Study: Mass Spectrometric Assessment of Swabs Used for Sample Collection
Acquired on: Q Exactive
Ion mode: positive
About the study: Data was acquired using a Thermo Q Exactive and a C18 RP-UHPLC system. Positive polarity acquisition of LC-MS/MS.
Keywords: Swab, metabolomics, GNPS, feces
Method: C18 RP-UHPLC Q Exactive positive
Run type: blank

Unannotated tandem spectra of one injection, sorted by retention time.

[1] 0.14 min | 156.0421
72.9375 595
74.0968 176
90.9478 205
108.9583 78
113.9638 838
115.9640 37
130.0631 148
131.9744 466
132.9589 108
156.0423 999

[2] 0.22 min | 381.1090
87.9898 204
148.0473 197
219.0835 999
220.0681 302
301.0939 326
302.7594 271

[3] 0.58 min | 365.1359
70.0653 604
81.0032 433
85.0286 482
123.0438 999
184.0733 617
203.0541 506
207.0325 405
281.1526 621
347.1188 682

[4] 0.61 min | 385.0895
68.9202 38
70.0654 59
162.0772 72
188.0554 46
231.0319 59
234.0632 66
252.0730 999
253.0751 99
325.0905 50

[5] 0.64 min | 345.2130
60.0561 271
70.0653 325
114.1026 102
215.0595 226
240.1598 531
242.1754 212
310.1761 209
327.1095 92
328.1868 98
345.2159 999

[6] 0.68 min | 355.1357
50.0155 43
70.0652 77
97.0651 59
160.7987 58
181.0493 63
184.9608 51
189.0441 76
222.0871 56
224.0791 73
355.1368 999

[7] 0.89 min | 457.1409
147.0814 50
163.1134 48
199.0638 288
217.0759 326
245.0703 253
257.0348 51
279.0286 73
297.0330 999
315.0421 662
381.1226 52

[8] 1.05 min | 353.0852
70.0654 71
75.9502 52
104.8905 52
201.0155 58
265.0457 72
305.1969 60
353.0840 999

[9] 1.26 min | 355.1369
185.0492 84
229.0378 136
230.1142 69
271.2223 69
355.1358 999

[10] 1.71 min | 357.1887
148.9891 44
151.8928 41
157.1928 45
357.1896 999

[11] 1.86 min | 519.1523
59.9102 20
77.9575 22
137.0598 61
199.0280 223
217.0386 999
235.0498 337
388.3962 29
394.1513 29
519.1472 35

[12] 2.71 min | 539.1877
123.0441 18
137.0595 62
149.0597 18
151.0390 25
161.0593 16
175.0369 593
181.0488 17
189.0521 16
273.1112 18
539.1906 999

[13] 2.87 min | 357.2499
70.0655 999
112.0871 633
357.2504 168

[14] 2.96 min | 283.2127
70.0655 999
112.0870 661
283.2128 127

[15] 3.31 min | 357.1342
123.0442 999
123.0804 503
137.0600 735
147.0445 521
151.0393 662
153.0548 767
161.0596 438
205.0499 792
205.0864 831
357.1369 950

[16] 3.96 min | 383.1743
99.0442 50
123.0419 70
185.0846 36
203.0957 211
211.0638 40
221.1062 75
229.0751 564
247.0856 999
248.0887 50
265.0963 47

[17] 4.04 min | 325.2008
81.0701 180
93.0700 165
95.0857 245
99.0443 184
109.0649 151
125.0963 210
137.0964 239
194.1177 216
306.2054 149
325.1961 999

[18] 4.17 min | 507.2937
70.0655 185
99.0441 174
107.0857 194
109.0651 164
121.1014 185
123.0806 173
125.0963 207
135.0808 172
149.0963 190
507.2932 999

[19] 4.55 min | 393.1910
93.0700 808
99.0443 866
107.0857 795
109.0650 755
121.0650 680
121.1015 999
123.0806 696
125.0965 963
135.0807 709
393.1900 726

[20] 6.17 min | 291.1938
71.0859 129
81.0701 199
95.0856 60
99.0806 85
121.1013 64
151.0757 64
193.1226 928
197.0121 62
273.1855 86
291.1936 999

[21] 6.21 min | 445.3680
69.0703 654
81.0701 894
83.0856 544
95.0856 999
107.0857 931
109.1013 838
119.0858 541
121.1015 710
133.1013 715
147.1169 534

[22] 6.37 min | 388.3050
83.0856 215
84.0445 536
86.0602 202
95.0854 214
97.1015 230
102.0551 301
114.0552 224
118.0499 218
125.0965 190
388.3103 999

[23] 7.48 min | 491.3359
57.0704 126
67.0546 134
69.0702 122
71.0857 110
81.0702 228
95.0856 158
107.0857 180
109.1011 230
149.0601 108
491.3333 999

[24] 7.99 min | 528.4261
60.0449 684
81.0701 184
93.0703 141
136.0759 319
137.0601 323
142.0866 341
154.0866 999
172.0971 372
510.4151 220
528.4278 556

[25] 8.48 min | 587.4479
57.0704 127
69.0704 73
71.0858 92
81.0704 99
89.0599 105
95.0860 79
109.1015 93
178.9980 96
197.0086 130
587.4540 999

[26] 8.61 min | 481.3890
55.0548 624
69.0703 500
79.0545 471
81.0702 659
83.0858 691
95.0857 553
97.1014 999
107.0857 456
125.0964 626
481.3959 537

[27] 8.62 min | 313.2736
57.0340 209
57.0704 800
69.0703 181
71.0859 557
81.0701 283
83.0857 153
85.1014 392
95.0856 380
109.1014 197
313.2761 999
